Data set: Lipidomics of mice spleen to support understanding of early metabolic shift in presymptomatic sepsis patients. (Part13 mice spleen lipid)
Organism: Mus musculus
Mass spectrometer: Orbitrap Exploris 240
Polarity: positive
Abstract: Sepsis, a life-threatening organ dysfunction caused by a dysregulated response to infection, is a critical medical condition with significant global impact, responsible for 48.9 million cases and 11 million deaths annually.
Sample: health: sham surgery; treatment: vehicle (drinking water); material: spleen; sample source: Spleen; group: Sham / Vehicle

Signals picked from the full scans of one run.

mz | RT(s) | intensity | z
654.246 | 375 | 2.6e5 | -
288.922 | 375 | 2.5e5 | -
582.473 | 376 | 1.3e6 | 1
609.189 | 376 | 4.1e5 | -
610.188 | 376 | 3.4e5 | -
670.241 | 376 | 2.8e5 | -
611.188 | 376 | 2.7e5 | -
728.140 | 377 | 1.8e5 | -
752.588 | 377 | 2.2e5 | -
744.260 | 378 | 2.1e6 | 1
707.169 | 378 | 1.3e6 | 1
758.276 | 378 | 4.3e5 | 1
563.074 | 379 | 5.4e5 | 1
579.105 | 379 | 4.4e5 | 1
728.232 | 379 | 3.2e5 | 1
716.230 | 379 | 2.9e5 | 1
710.168 | 379 | 2.4e5 | -
890.575 | 380 | 2.2e5 | 1
819.172 | 381 | 6.7e5 | 1
841.153 | 381 | 2.8e5 | 1
857.128 | 381 | 2.8e5 | 1
801.161 | 381 | 2.3e5 | 1
629.194 | 381 | 2.0e5 | -
724.514 | 381 | 1.9e5 | -
726.530 | 381 | 2.1e6 | 1
864.228 | 381 | 1.0e6 | 1
912.197 | 381 | 9.2e5 | 1
681.472 | 381 | 7.4e5 | 1
804.551 | 381 | 6.5e5 | 1
940.229 | 381 | 3.3e5 | -
941.229 | 381 | 3.2e5 | 1
725.517 | 381 | 2.1e5 | -
866.523 | 381 | 1.8e5 | 1
768.553 | 382 | 1.5e6 | 1
740.547 | 382 | 1.0e6 | 1
739.525 | 382 | 3.6e5 | -
628.192 | 382 | 2.6e5 | -
810.601 | 382 | 2.2e5 | 1
968.260 | 383 | 3.3e5 | 1
786.528 | 383 | 2.5e5 | 1
986.215 | 384 | 2.8e5 | 1
450.431 | 385 | 6.5e5 | 1
714.507 | 385 | 3.4e5 | 1
522.150 | 388 | 1.3e6 | 1
856.585 | 388 | 2.8e5 | -
560.903 | 388 | 2.2e5 | 2
892.258 | 388 | 2.9e5 | -
626.216 | 389 | 2.3e6 | 1
760.201 | 389 | 9.3e5 | 1
893.259 | 389 | 2.8e5 | 1
888.595 | 390 | 1.9e5 | -
593.158 | 391 | 2.6e5 | -
717.229 | 392 | 6.4e5 | -
779.232 | 392 | 2.4e5 | -
671.242 | 392 | 2.3e5 | -
871.570 | 392 | 5.0e5 | -
475.004 | 392 | 4.8e5 | -
600.133 | 392 | 3.4e5 | 1
752.884 | 392 | 1.9e5 | -
203.086 | 393 | 4.6e5 | -
612.163 | 393 | 3.7e5 | 1
751.177 | 393 | 2.3e5 | -
651.145 | 394 | 1.4e6 | -
652.146 | 394 | 1.0e6 | -
728.230 | 394 | 1.0e6 | -
653.144 | 394 | 7.1e5 | 1
655.195 | 394 | 5.3e5 | 1
769.141 | 394 | 4.9e5 | 1
718.228 | 394 | 4.3e5 | 1
684.203 | 394 | 3.8e5 | -
791.121 | 394 | 2.0e5 | -
220.935 | 394 | 1.9e5 | -
758.276 | 394 | 2.1e6 | 1
563.074 | 394 | 1.5e6 | 1
579.106 | 394 | 1.2e6 | 1
729.230 | 394 | 8.0e5 | -
727.234 | 394 | 2.8e5 | -
476.003 | 394 | 2.6e5 | -
792.576 | 395 | 1.0e6 | -
716.229 | 395 | 8.7e5 | -
376.396 | 395 | 5.9e5 | 1
775.548 | 395 | 5.3e5 | 1
872.573 | 395 | 2.1e5 | -
845.118 | 395 | 2.0e5 | -
459.362 | 395 | 1.8e5 | -
798.527 | 396 | 1.4e6 | 1
746.221 | 396 | 1.8e5 | -
742.561 | 397 | 2.4e6 | 1
816.590 | 397 | 2.2e6 | 1
912.197 | 397 | 1.2e6 | 1
370.355 | 397 | 1.1e6 | 1
722.511 | 397 | 7.6e5 | 1
738.507 | 397 | 5.6e5 | 1
793.580 | 397 | 5.1e5 | -
741.558 | 397 | 3.4e5 | -
339.289 | 397 | 3.1e5 | -
780.510 | 397 | 2.4e5 | -
772.549 | 398 | 7.3e5 | 1
812.545 | 398 | 5.6e5 | 1
569.541 | 398 | 3.4e5 | -
659.491 | 398 | 3.3e5 | -
836.543 | 398 | 3.2e5 | 1
797.531 | 398 | 2.8e5 | -
718.579 | 398 | 2.0e5 | -
599.503 | 398 | 2.0e5 | 1
730.537 | 398 | 1.7e6 | 1
768.549 | 398 | 4.4e5 | 1
371.241 | 398 | 4.4e5 | -
842.591 | 398 | 3.6e5 | 1
746.513 | 398 | 3.6e5 | 1
786.529 | 398 | 2.7e5 | -
502.293 | 398 | 2.4e5 | -
706.539 | 399 | 8.3e5 | 1
714.507 | 399 | 4.3e5 | 1
940.229 | 399 | 3.8e5 | -
338.342 | 399 | 2.7e5 | -
690.543 | 399 | 2.3e5 | -
659.993 | 400 | 3.0e5 | -
214.918 | 400 | 2.9e5 | -
625.519 | 400 | 1.8e5 | -
858.600 | 400 | 7.0e5 | 1
718.537 | 400 | 5.8e5 | 1
824.543 | 400 | 4.2e5 | 1
742.042 | 400 | 2.7e5 | -
748.526 | 400 | 2.6e5 | 1
770.529 | 400 | 2.3e5 | -
371.264 | 401 | 2.0e6 | 2
762.506 | 401 | 1.7e6 | 1
904.591 | 401 | 1.4e6 | 1
716.559 | 401 | 1.0e6 | 1
798.567 | 401 | 7.4e5 | 1
780.554 | 401 | 6.6e5 | 1
887.565 | 401 | 3.4e5 | 1
391.778 | 401 | 2.4e5 | -
909.548 | 401 | 2.4e5 | 1
986.217 | 401 | 2.3e5 | 1
242.121 | 401 | 2.1e5 | -
722.549 | 402 | 1.4e6 | 2
696.497 | 402 | 5.9e5 | 1
730.030 | 402 | 4.6e5 | 1
1001.269 | 402 | 3.7e5 | 1
732.545 | 402 | 3.0e5 | -
714.559 | 402 | 2.6e5 | -
236.168 | 402 | 2.4e5 | -
627.535 | 402 | 2.3e5 | 1
802.492 | 402 | 4.1e5 | 1
331.248 | 402 | 3.6e5 | -
222.112 | 402 | 2.6e5 | -
715.557 | 402 | 2.0e5 | -
1082.317 | 402 | 1.8e5 | -
716.437 | 402 | 1.8e5 | -
1000.270 | 403 | 3.6e5 | -
1067.340 | 403 | 2.5e5 | -
439.997 | 403 | 2.2e5 | -
555.176 | 403 | 1.9e5 | -
1406.143 | 404 | 9.3e5 | 1
841.527 | 404 | 3.7e5 | 1
813.533 | 404 | 2.8e5 | -
855.515 | 404 | 2.4e5 | 1
716.521 | 404 | 1.8e5 | -
928.591 | 405 | 1.1e6 | 1
787.527 | 405 | 7.4e5 | 1
685.565 | 405 | 2.3e5 | -
823.525 | 405 | 2.0e5 | -
741.528 | 405 | 1.1e6 | 1
892.258 | 405 | 2.5e5 | 1
870.480 | 405 | 2.1e5 | -
911.565 | 405 | 2.0e5 | -
836.199 | 406 | 1.3e6 | 1
801.161 | 406 | 1.9e5 | 1
640.232 | 407 | 8.2e5 | 1
844.526 | 408 | 5.6e5 | 1
864.229 | 408 | 5.4e5 | -
520.225 | 408 | 2.5e5 | -
740.522 | 408 | 1.0e6 | -
865.231 | 408 | 5.8e5 | 1
943.228 | 408 | 2.8e5 | -
791.580 | 408 | 2.0e5 | -
828.551 | 409 | 2.2e6 | 1
790.576 | 410 | 3.4e5 | -
890.524 | 410 | 2.6e5 | 1
770.570 | 411 | 6.7e5 | 1
228.105 | 411 | 1.9e5 | -
940.228 | 412 | 6.6e5 | 1
772.528 | 413 | 1.2e6 | 1
968.259 | 413 | 5.3e5 | 1
910.218 | 413 | 3.8e5 | 1
954.244 | 413 | 2.5e5 | 1
728.520 | 415 | 8.0e5 | 1
760.199 | 417 | 3.7e5 | -
761.201 | 417 | 3.1e5 | 1
812.543 | 418 | 3.7e5 | 1
986.216 | 420 | 3.8e5 | -
760.628 | 420 | 2.8e5 | 1
790.538 | 420 | 2.1e5 | 1
987.217 | 421 | 4.0e5 | 1
737.641 | 421 | 3.3e5 | -
854.569 | 421 | 2.7e5 | 1
1042.278 | 421 | 1.9e5 | 1
897.477 | 421 | 1.8e5 | -
858.526 | 423 | 9.3e5 | 1
874.491 | 423 | 5.5e5 | 1
274.274 | 423 | 1.9e5 | -
687.220 | 423 | 5.8e5 | -
688.218 | 424 | 4.6e5 | 1
896.474 | 424 | 2.7e5 | -
880.508 | 425 | 2.5e5 | -
686.219 | 425 | 9.3e5 | -
729.590 | 425 | 7.7e5 | 1
782.075 | 427 | 2.1e5 | -
816.096 | 429 | 1.9e5 | -
526.483 | 429 | 1.8e5 | -
766.190 | 430 | 3.2e5 | 1
816.506 | 430 | 3.1e5 | 1
667.176 | 431 | 1.1e6 | 1
765.192 | 431 | 3.9e5 | -
745.191 | 431 | 3.8e5 | -
429.089 | 431 | 3.4e5 | -
771.273 | 431 | 3.0e5 | -
440.358 | 431 | 2.1e5 | -
736.568 | 431 | 1.9e5 | -
427.251 | 431 | 1.8e5 | -
800.322 | 431 | 1.1e6 | 1
786.310 | 431 | 8.6e5 | 1
790.247 | 431 | 6.6e5 | -
791.249 | 431 | 5.7e5 | -
792.248 | 431 | 4.8e5 | 1
355.070 | 431 | 3.1e5 | 1
359.028 | 431 | 2.6e5 | -
865.230 | 431 | 2.1e5 | -
764.198 | 431 | 2.1e5 | -
1210.811 | 431 | 1.9e5 | 1
761.201 | 432 | 1.1e6 | 1
836.200 | 432 | 4.2e5 | 1
785.285 | 432 | 3.8e5 | -
766.574 | 432 | 3.8e5 | 1
816.263 | 432 | 3.0e5 | -
758.277 | 432 | 2.4e5 | 1
385.754 | 432 | 1.8e5 | -
738.507 | 433 | 4.3e5 | -
614.484 | 433 | 2.0e5 | -
760.199 | 433 | 1.4e6 | -
968.262 | 433 | 2.3e5 | 1
864.231 | 433 | 2.2e5 | -
496.420 | 433 | 1.8e5 | -
763.197 | 434 | 3.6e5 | -
993.499 | 434 | 4.3e5 | 1
454.462 | 434 | 3.5e5 | 1
914.199 | 434 | 2.5e5 | -
925.513 | 435 | 1.2e6 | 1
931.531 | 435 | 3.6e5 | -
476.306 | 435 | 2.3e5 | -
913.203 | 436 | 2.3e5 | -
344.228 | 436 | 1.9e5 | -
754.536 | 436 | 2.0e6 | -
884.614 | 436 | 2.9e5 | -
771.515 | 436 | 2.5e5 | -
932.621 | 437 | 9.8e5 | -
742.577 | 437 | 8.3e5 | 1
840.626 | 437 | 7.3e5 | -
941.545 | 438 | 1.1e6 | -
778.229 | 438 | 7.1e5 | -
438.379 | 438 | 4.0e5 | -
484.384 | 438 | 3.1e5 | -
368.425 | 438 | 2.9e5 | -
432.280 | 438 | 2.5e5 | -
227.452 | 438 | 2.0e5 | -
763.529 | 438 | 5.7e5 | -
756.549 | 438 | 4.5e5 | -
528.409 | 438 | 2.6e5 | -
203.086 | 439 | 1.2e6 | -
1184.837 | 439 | 1.0e6 | -
410.762 | 439 | 8.7e5 | -
770.511 | 439 | 7.1e5 | -
801.545 | 440 | 1.1e6 | 2
793.558 | 440 | 1.1e6 | 2
786.504 | 440 | 1.1e6 | 1
1218.829 | 440 | 7.8e5 | 2
783.694 | 440 | 7.2e5 | -
931.610 | 440 | 5.0e5 | -
765.480 | 440 | 3.7e5 | -
783.496 | 440 | 1.7e6 | -
1192.827 | 440 | 6.9e5 | 2
862.289 | 440 | 4.3e5 | -
1226.821 | 440 | 4.2e5 | -
835.536 | 440 | 3.9e5 | 2
866.525 | 441 | 1.3e6 | 1
805.050 | 441 | 1.1e6 | -
762.530 | 441 | 8.1e5 | -
1185.343 | 441 | 5.5e5 | -
889.526 | 441 | 5.0e5 | -
411.263 | 441 | 4.4e5 | -
238.099 | 441 | 2.9e5 | -
902.517 | 441 | 2.6e5 | -
768.591 | 442 | 1.4e6 | -
755.537 | 442 | 1.1e6 | -
872.538 | 442 | 8.9e5 | 1
930.608 | 442 | 8.7e5 | -
938.532 | 442 | 6.2e5 | -
841.623 | 442 | 5.6e5 | 1
934.512 | 442 | 3.9e5 | -
826.609 | 442 | 3.4e5 | -
966.529 | 442 | 5.5e5 | -
855.661 | 442 | 4.8e5 | -
884.615 | 442 | 3.5e5 | 1
769.593 | 444 | 5.6e5 | -
781.553 | 444 | 4.6e5 | -
704.212 | 444 | 2.6e5 | -
424.363 | 444 | 2.2e5 | -
372.102 | 444 | 2.1e5 | -
440.358 | 444 | 1.9e5 | -
283.175 | 444 | 2.5e5 | -
856.581 | 444 | 1.8e5 | -
722.513 | 445 | 5.4e5 | 1
225.131 | 445 | 1.8e5 | -
452.394 | 446 | 1.8e5 | -
680.480 | 447 | 2.9e5 | 1
659.528 | 448 | 6.4e5 | 1
540.535 | 448 | 4.3e5 | 1
586.438 | 448 | 3.6e5 | 1
819.262 | 450 | 5.2e5 | 1
577.519 | 450 | 4.6e5 | 1
236.168 | 450 | 2.4e5 | -
242.121 | 450 | 2.2e5 | -
446.121 | 450 | 1.8e5 | -
816.263 | 451 | 2.0e6 | 1
766.562 | 451 | 1.2e6 | 1
754.574 | 451 | 4.0e5 | 1
788.233 | 451 | 3.2e5 | -
818.194 | 452 | 2.0e6 | 1
873.160 | 452 | 1.5e6 | 1
857.185 | 452 | 1.5e6 | 1
687.219 | 452 | 9.9e5 | -
878.244 | 452 | 7.3e5 | 1
893.259 | 452 | 4.2e5 | -
834.219 | 452 | 2.2e5 | 1
543.340 | 452 | 2.1e5 | -
790.232 | 452 | 1.8e5 | -
817.193 | 452 | 2.3e6 | -
686.219 | 452 | 1.4e6 | -
536.504 | 452 | 1.2e6 | 1
864.230 | 452 | 7.9e5 | 1
558.486 | 452 | 7.4e5 | 1
727.572 | 452 | 5.3e5 | -
820.583 | 452 | 2.8e5 | -
836.199 | 453 | 2.3e6 | 1
818.607 | 453 | 7.4e5 | 1
688.217 | 453 | 7.3e5 | -
880.591 | 453 | 6.6e5 | 1
774.544 | 453 | 4.6e5 | -
788.543 | 453 | 4.1e5 | -
736.584 | 453 | 3.8e5 | -
913.199 | 453 | 3.5e5 | 1
868.239 | 453 | 2.9e5 | -
856.504 | 453 | 2.6e5 | -
867.637 | 453 | 2.5e5 | -
574.461 | 453 | 2.1e5 | -
866.642 | 453 | 1.9e5 | -
834.528 | 453 | 1.3e6 | 1
518.493 | 453 | 8.0e5 | 1
850.492 | 453 | 6.1e5 | 1
892.260 | 453 | 3.6e5 | -
722.553 | 454 | 2.2e6 | 1
846.540 | 454 | 1.3e6 | 1
892.538 | 454 | 4.9e5 | 1
423.770 | 454 | 3.1e5 | -
202.149 | 454 | 2.3e5 | -
857.132 | 454 | 2.1e5 | -
540.446 | 454 | 2.1e5 | -
872.473 | 454 | 1.9e5 | -
720.553 | 455 | 1.4e6 | 1
738.528 | 455 | 4.5e5 | 1
682.563 | 455 | 3.9e5 | -
689.217 | 455 | 3.6e5 | -
222.113 | 455 | 2.5e5 | -
214.918 | 455 | 2.1e5 | -
700.573 | 455 | 2.2e6 | 1
203.086 | 455 | 1.0e6 | -
398.762 | 455 | 8.6e5 | 2
813.597 | 455 | 3.1e5 | -
806.065 | 455 | 2.9e5 | -
596.223 | 455 | 2.9e5 | -
840.516 | 456 | 2.5e5 | -
630.194 | 456 | 2.1e5 | -
842.521 | 457 | 1.6e6 | -
848.545 | 457 | 1.0e6 | 1
1183.329 | 457 | 7.0e5 | -
865.530 | 457 | 5.8e5 | -
817.620 | 457 | 5.4e5 | -
915.539 | 457 | 3.5e5 | -
802.548 | 457 | 3.0e5 | -
526.431 | 457 | 2.9e5 | -
239.149 | 457 | 2.8e5 | -
918.547 | 457 | 2.5e5 | -
629.195 | 457 | 2.3e5 | -
769.556 | 457 | 1.1e6 | 2
759.500 | 457 | 1.1e6 | -
777.540 | 457 | 8.7e5 | 2
811.541 | 457 | 6.0e5 | -
831.657 | 457 | 5.9e5 | 1
